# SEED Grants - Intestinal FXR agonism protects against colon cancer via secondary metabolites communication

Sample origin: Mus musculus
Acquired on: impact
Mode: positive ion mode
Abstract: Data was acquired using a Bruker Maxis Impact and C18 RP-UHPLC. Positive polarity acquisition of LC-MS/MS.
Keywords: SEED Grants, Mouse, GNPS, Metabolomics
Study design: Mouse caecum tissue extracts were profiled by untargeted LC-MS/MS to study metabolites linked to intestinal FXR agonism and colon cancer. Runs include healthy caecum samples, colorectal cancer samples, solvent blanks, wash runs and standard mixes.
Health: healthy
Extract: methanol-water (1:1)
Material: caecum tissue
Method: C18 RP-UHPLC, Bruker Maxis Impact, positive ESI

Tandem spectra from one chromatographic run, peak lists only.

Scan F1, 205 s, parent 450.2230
136.074 | 0.151
168.103 | 0.316
194.103 | 0.404
241.110 | 0.113
243.111 | 0.136
261.121 | 0.164
279.133 | 0.209
303.168 | 0.269
307.126 | 1.000
308.131 | 0.186
321.189 | 0.176
325.141 | 0.792
326.138 | 0.146
450.223 | 0.440

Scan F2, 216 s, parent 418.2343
166.086 | 0.164
180.100 | 0.068
193.098 | 0.772
194.095 | 0.085
205.100 | 0.118
222.066 | 0.062
233.091 | 0.087
247.143 | 0.139
249.160 | 0.382
250.160 | 0.058
293.149 | 0.217
294.157 | 1.000
295.158 | 0.158
418.233 | 0.156

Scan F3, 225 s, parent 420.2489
126.088 | 0.127
168.103 | 0.600
169.104 | 0.129
180.102 | 0.136
193.094 | 0.167
194.105 | 0.617
249.161 | 0.705
250.166 | 0.144
251.178 | 0.123
277.152 | 0.428
294.163 | 0.141
295.166 | 1.000
296.171 | 0.172
420.244 | 0.527

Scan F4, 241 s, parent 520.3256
114.055 | 1.000
115.058 | 0.059
133.093 | 0.058
185.139 | 0.029
201.125 | 0.035
251.176 | 0.043
275.201 | 0.027
337.099 | 0.031
386.136 | 0.034
407.030 | 0.029
487.353 | 0.076
505.363 | 0.052
517.352 | 0.031
520.323 | 0.295

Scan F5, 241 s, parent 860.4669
120.083 | 0.310
130.105 | 0.129
159.093 | 0.502
233.163 | 0.525
244.166 | 1.000
261.157 | 0.297
262.160 | 0.173
322.152 | 0.212
350.150 | 0.141
441.249 | 0.151
448.249 | 0.127
555.344 | 0.440
669.396 | 0.234
782.490 | 0.138

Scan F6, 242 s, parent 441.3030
103.065 | 0.086
140.069 | 0.121
147.111 | 0.081
166.058 | 0.085
182.042 | 0.084
199.180 | 0.186
214.096 | 0.072
215.140 | 1.000
216.146 | 0.104
260.167 | 0.069
269.134 | 0.085
269.185 | 0.087
299.100 | 0.134
378.268 | 0.094

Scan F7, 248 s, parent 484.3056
101.063 | 0.032
138.099 | 0.042
147.120 | 0.031
156.084 | 0.036
168.100 | 0.063
182.093 | 0.038
183.114 | 0.035
197.117 | 0.063
246.115 | 0.035
333.225 | 0.034
430.286 | 0.031
466.291 | 0.070
469.308 | 0.031
484.305 | 1.000

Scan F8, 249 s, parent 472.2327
137.062 | 0.020
144.043 | 0.020
152.058 | 0.020
166.080 | 0.030
181.083 | 0.017
182.097 | 0.133
183.102 | 1.000
184.108 | 0.137
309.127 | 0.020
310.154 | 0.022
311.159 | 0.024
327.211 | 0.019
463.249 | 0.024
469.307 | 0.038

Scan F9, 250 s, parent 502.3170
100.078 | 0.060
114.054 | 1.000
115.060 | 0.176
166.084 | 0.072
197.118 | 0.368
198.116 | 0.088
243.164 | 0.058
274.193 | 0.057
449.246 | 0.062
465.226 | 0.062
469.264 | 0.094
482.302 | 0.069
484.312 | 0.069
500.311 | 0.060

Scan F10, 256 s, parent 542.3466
110.071 | 0.087
181.101 | 0.079
247.077 | 0.062
257.135 | 0.058
274.106 | 0.070
299.221 | 0.054
315.112 | 0.049
351.081 | 0.061
395.170 | 0.051
461.239 | 0.058
483.795 | 0.050
526.318 | 0.049
540.324 | 0.087
542.347 | 1.000

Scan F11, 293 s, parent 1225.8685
161.133 | 0.021
173.130 | 0.022
229.116 | 0.020
337.251 | 0.078
338.261 | 0.029
355.263 | 0.609
356.267 | 0.117
371.258 | 0.020
373.272 | 1.000
374.277 | 0.222
375.282 | 0.032
391.285 | 0.124
392.286 | 0.051
431.277 | 0.077

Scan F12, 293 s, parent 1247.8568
186.168 | 0.031
216.102 | 0.055
228.172 | 0.031
243.106 | 0.033
260.141 | 0.030
428.247 | 0.043
429.256 | 0.170
430.260 | 0.090
431.276 | 1.000
432.280 | 0.347
433.284 | 0.078
449.288 | 0.044
839.517 | 0.041
1191.738 | 0.042

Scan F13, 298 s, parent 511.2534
411.230 | 0.100
427.194 | 0.061
429.234 | 0.187
430.239 | 0.070
445.206 | 0.073
447.242 | 1.000
448.242 | 0.150
465.252 | 0.994
466.257 | 0.348
467.264 | 0.112
483.264 | 0.708
484.267 | 0.080
493.245 | 0.093
511.258 | 0.251

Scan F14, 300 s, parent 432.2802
97.097 | 0.295
140.072 | 0.303
147.113 | 0.632
157.098 | 0.339
185.127 | 0.503
197.131 | 0.285
205.116 | 0.311
213.162 | 0.373
217.161 | 0.282
268.236 | 0.308
301.209 | 0.301
331.275 | 0.306
413.276 | 0.451
432.277 | 1.000

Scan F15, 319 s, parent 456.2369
97.065 | 0.022
133.100 | 0.021
170.012 | 0.021
180.080 | 0.031
181.086 | 0.032
182.095 | 0.130
183.101 | 1.000
184.105 | 0.162
223.094 | 0.022
280.165 | 0.022
282.073 | 0.023
359.075 | 0.023
369.158 | 0.025
400.326 | 0.025

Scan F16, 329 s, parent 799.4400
327.265 | 0.028
355.264 | 0.064
373.274 | 0.126
374.276 | 0.032
391.280 | 0.118
409.161 | 0.757
409.254 | 0.101
410.164 | 0.210
410.259 | 0.027
411.165 | 0.041
411.250 | 0.075
413.265 | 1.000
414.270 | 0.099
415.280 | 0.040

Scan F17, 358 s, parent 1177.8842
339.267 | 0.059
340.271 | 0.015
357.278 | 1.000
358.281 | 0.247
359.284 | 0.029
375.289 | 0.157
376.293 | 0.035
393.300 | 0.014
767.580 | 0.021
785.591 | 0.106
786.594 | 0.049
787.597 | 0.012

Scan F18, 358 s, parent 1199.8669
413.265 | 0.206
414.269 | 0.053
415.281 | 1.000
416.284 | 0.245
417.288 | 0.038
433.293 | 0.251
434.296 | 0.068
807.573 | 0.160
808.577 | 0.082
809.582 | 0.021

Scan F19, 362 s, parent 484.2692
135.121 | 0.028
188.027 | 0.031
196.109 | 0.166
197.117 | 1.000
198.122 | 0.155
210.127 | 0.036
211.133 | 0.887
211.171 | 0.027
212.138 | 0.268
227.208 | 0.027
245.135 | 0.030
359.164 | 0.029
469.245 | 0.069
484.269 | 0.710

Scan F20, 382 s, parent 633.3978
128.065 | 0.052
256.280 | 0.059
271.173 | 0.052
285.057 | 0.050
335.184 | 0.063
337.099 | 0.051
340.874 | 0.060
342.802 | 0.055
381.086 | 0.050
390.030 | 0.056
443.845 | 0.049
470.342 | 0.084
592.242 | 0.061
633.397 | 1.000

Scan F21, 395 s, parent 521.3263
109.101 | 0.069
124.999 | 0.163
133.029 | 0.111
150.056 | 0.097
157.063 | 0.125
158.064 | 0.081
179.035 | 0.145
184.073 | 1.000
185.078 | 0.082
238.148 | 0.068
256.261 | 0.524
282.276 | 0.069
339.288 | 0.282
352.279 | 0.068

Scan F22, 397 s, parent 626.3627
165.091 | 0.038
225.014 | 0.046
286.068 | 0.144
292.302 | 0.208
293.306 | 0.082
390.280 | 0.055
393.963 | 0.042
534.319 | 0.122
541.014 | 0.066
542.007 | 0.039
559.033 | 0.053
622.032 | 0.054
623.031 | 1.000
624.033 | 0.424

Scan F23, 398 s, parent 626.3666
165.091 | 0.040
292.299 | 0.048
331.951 | 0.027
354.958 | 0.042
396.979 | 0.028
475.987 | 0.033
476.992 | 0.035
539.998 | 0.041
541.006 | 0.107
542.015 | 0.054
559.018 | 0.059
622.024 | 0.032
623.032 | 1.000
624.036 | 0.314

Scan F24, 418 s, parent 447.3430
135.114 | 0.062
151.073 | 1.000
152.078 | 0.106
157.105 | 0.073
159.114 | 0.119
175.146 | 0.085
180.980 | 0.076
190.175 | 0.064
191.107 | 0.075
194.123 | 0.063
253.201 | 0.081
305.243 | 0.098
315.231 | 0.074
370.680 | 0.065

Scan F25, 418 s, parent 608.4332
111.119 | 0.064
173.089 | 0.470
174.095 | 0.192
240.269 | 0.081
282.146 | 0.065
309.290 | 1.000
310.292 | 0.232
334.047 | 0.062
337.283 | 0.171
391.330 | 0.062
392.343 | 0.072
408.356 | 0.434
409.361 | 0.229
436.352 | 0.151

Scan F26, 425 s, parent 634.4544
173.095 | 0.206
277.120 | 0.107
319.231 | 0.101
335.192 | 0.104
335.307 | 1.000
336.305 | 0.224
337.103 | 0.322
338.105 | 0.177
353.194 | 0.122
354.199 | 0.088
363.304 | 0.127
371.205 | 0.250
372.207 | 0.093
434.374 | 0.378

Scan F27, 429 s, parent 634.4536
121.083 | 0.079
152.073 | 0.107
173.092 | 0.472
174.095 | 0.089
266.271 | 0.092
335.306 | 1.000
336.306 | 0.170
363.302 | 0.182
369.350 | 0.079
396.424 | 0.078
434.375 | 0.407
435.381 | 0.092
463.360 | 0.119
595.524 | 0.098

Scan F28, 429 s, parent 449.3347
139.036 | 0.089
147.081 | 0.102
179.037 | 0.113
183.116 | 0.078
189.122 | 0.090
190.006 | 0.087
196.059 | 0.074
215.069 | 0.071
266.284 | 0.072
360.325 | 0.079
403.326 | 0.107
405.336 | 0.086
447.324 | 0.077
449.335 | 1.000

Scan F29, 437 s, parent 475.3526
114.065 | 0.069
151.148 | 0.057
176.990 | 0.055
183.106 | 0.075
197.129 | 0.066
197.978 | 0.057
250.182 | 0.077
288.203 | 0.057
316.295 | 0.132
318.311 | 0.079
429.355 | 0.076
430.352 | 0.066
473.360 | 0.086
475.350 | 1.000

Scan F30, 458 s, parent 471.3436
109.103 | 0.009
151.075 | 0.033
152.078 | 0.037
153.082 | 0.010
166.089 | 0.011
172.049 | 0.010
213.090 | 0.020
240.270 | 0.028
250.251 | 0.012
321.275 | 0.261
322.282 | 0.043
323.274 | 0.011
469.307 | 0.011
471.344 | 1.000

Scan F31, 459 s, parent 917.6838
321.275 | 0.058
322.277 | 0.014
470.335 | 1.000
471.342 | 0.654
472.346 | 0.124
917.682 | 0.108

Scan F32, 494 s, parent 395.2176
116.973 | 0.241
158.995 | 0.258
163.026 | 0.323
170.996 | 0.275
173.010 | 0.394
174.990 | 1.000
176.983 | 0.206
177.005 | 0.457
181.053 | 0.269
185.011 | 0.285
189.006 | 0.985
191.002 | 0.271
191.018 | 0.210
367.200 | 0.271

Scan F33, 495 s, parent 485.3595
123.123 | 0.018
133.105 | 0.019
140.988 | 0.019
187.037 | 0.133
205.053 | 0.017
213.119 | 0.020
223.153 | 0.021
285.933 | 0.022
309.010 | 0.020
316.192 | 0.021
369.202 | 0.026
440.304 | 0.017
467.320 | 0.026
485.359 | 1.000

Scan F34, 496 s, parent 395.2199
116.981 | 0.245
145.013 | 0.314
157.017 | 0.301
158.998 | 0.213
161.009 | 0.220
167.035 | 0.244
170.998 | 0.408
173.012 | 0.259
174.990 | 1.000
177.004 | 0.311
179.000 | 0.217
189.005 | 0.995
191.001 | 0.378
199.025 | 0.261

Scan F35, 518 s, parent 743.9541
126.054 | 0.167
138.054 | 0.158
144.065 | 0.125
184.072 | 0.167
186.077 | 0.444
204.087 | 0.713
252.269 | 0.173
264.268 | 1.000
265.271 | 0.227
282.277 | 0.211
558.563 | 0.080
576.573 | 0.243
578.573 | 0.093
682.486 | 0.108

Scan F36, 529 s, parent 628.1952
223.062 | 0.608
225.041 | 0.323
281.052 | 0.133
285.008 | 0.526
286.011 | 0.178
287.008 | 0.123
299.060 | 0.582
300.065 | 0.247
355.069 | 1.000
356.072 | 0.308
357.065 | 0.156
359.028 | 0.326
360.029 | 0.129
373.080 | 0.148

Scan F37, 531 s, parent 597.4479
176.113 | 0.048
189.126 | 0.063
201.060 | 0.043
219.135 | 0.136
259.129 | 0.046
261.149 | 0.059
262.148 | 0.046
318.219 | 0.220
333.199 | 0.051
350.206 | 0.048
579.455 | 0.051
581.446 | 0.070
595.428 | 0.075
597.452 | 1.000

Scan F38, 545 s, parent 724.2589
184.071 | 0.255
186.079 | 0.030
277.214 | 0.030
278.866 | 0.028
313.266 | 0.029
440.111 | 0.035
667.191 | 0.062
668.200 | 0.029
670.206 | 0.031
683.233 | 1.000
684.234 | 0.355
685.229 | 0.550
686.231 | 0.122
703.224 | 0.031

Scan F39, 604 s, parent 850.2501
167.056 | 0.137
223.061 | 0.305
281.054 | 0.178
285.008 | 0.216
299.060 | 0.343
303.014 | 0.135
355.068 | 1.000
356.072 | 0.393
357.071 | 0.262
359.028 | 0.476
361.029 | 0.133
371.103 | 0.335
429.086 | 0.222
445.119 | 0.188

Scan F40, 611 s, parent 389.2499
118.088 | 0.074
179.105 | 0.052
204.096 | 0.054
206.091 | 0.052
216.128 | 0.055
227.043 | 0.060
228.986 | 0.053
295.190 | 0.060
303.115 | 0.059
387.151 | 0.055
387.235 | 0.335
387.271 | 0.190
389.249 | 1.000

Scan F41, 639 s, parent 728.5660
146.908 | 0.051
433.221 | 0.069
632.049 | 0.060
670.609 | 1.000
671.309 | 0.051
671.607 | 0.426
672.622 | 0.135

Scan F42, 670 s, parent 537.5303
176.079 | 0.016
216.068 | 0.018
244.021 | 0.015
253.261 | 0.024
254.248 | 0.021
272.288 | 0.016
281.291 | 0.111
282.278 | 1.000
283.281 | 0.203
299.306 | 0.168
310.307 | 0.017
519.525 | 0.021
535.324 | 0.017
537.535 | 0.028

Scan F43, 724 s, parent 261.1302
116.970 | 0.047
119.088 | 0.055
133.103 | 0.043
135.072 | 0.046
175.105 | 0.050
189.092 | 0.109
191.033 | 0.044
192.879 | 0.045
201.104 | 0.045
202.158 | 0.063
216.131 | 0.047
218.118 | 0.052
219.123 | 0.053
261.132 | 1.000

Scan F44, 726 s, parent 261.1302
123.044 | 0.050
123.095 | 0.057
124.086 | 0.053
136.093 | 0.048
145.067 | 0.052
148.109 | 0.059
151.096 | 0.059
174.100 | 0.062
175.064 | 0.063
175.127 | 0.051
184.093 | 0.048
207.036 | 0.056
221.196 | 0.056
261.131 | 1.000

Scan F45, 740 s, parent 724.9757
582.013 | 0.056
602.020 | 0.045
637.946 | 0.051
663.958 | 0.047
681.962 | 0.120
683.953 | 0.208
685.948 | 0.080
701.962 | 1.000
702.966 | 0.117
703.960 | 0.394
704.967 | 0.043
711.957 | 0.151
712.951 | 0.030
713.956 | 0.042

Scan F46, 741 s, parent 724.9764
582.019 | 0.190
602.026 | 0.088
637.944 | 0.045
663.950 | 0.040
681.952 | 0.133
683.950 | 0.303
684.955 | 0.041
685.948 | 0.095
701.961 | 1.000
702.964 | 0.123
703.958 | 0.439
704.958 | 0.064
711.960 | 0.227
713.961 | 0.077

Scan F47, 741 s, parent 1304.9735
622.027 | 0.036
683.947 | 0.208
684.947 | 0.026
685.952 | 0.077
701.880 | 0.029
701.960 | 1.000
702.965 | 0.177
703.960 | 0.417
704.966 | 0.049
711.954 | 0.164
712.956 | 0.022
713.957 | 0.075
1271.001 | 0.023
1304.981 | 0.182

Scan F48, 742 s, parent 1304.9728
681.945 | 0.021
683.951 | 0.168
684.951 | 0.029
685.953 | 0.081
701.963 | 1.000
702.114 | 0.014
702.965 | 0.100
703.957 | 0.360
704.958 | 0.044
711.954 | 0.109
712.966 | 0.014
713.961 | 0.053
960.690 | 0.015
1304.977 | 0.177
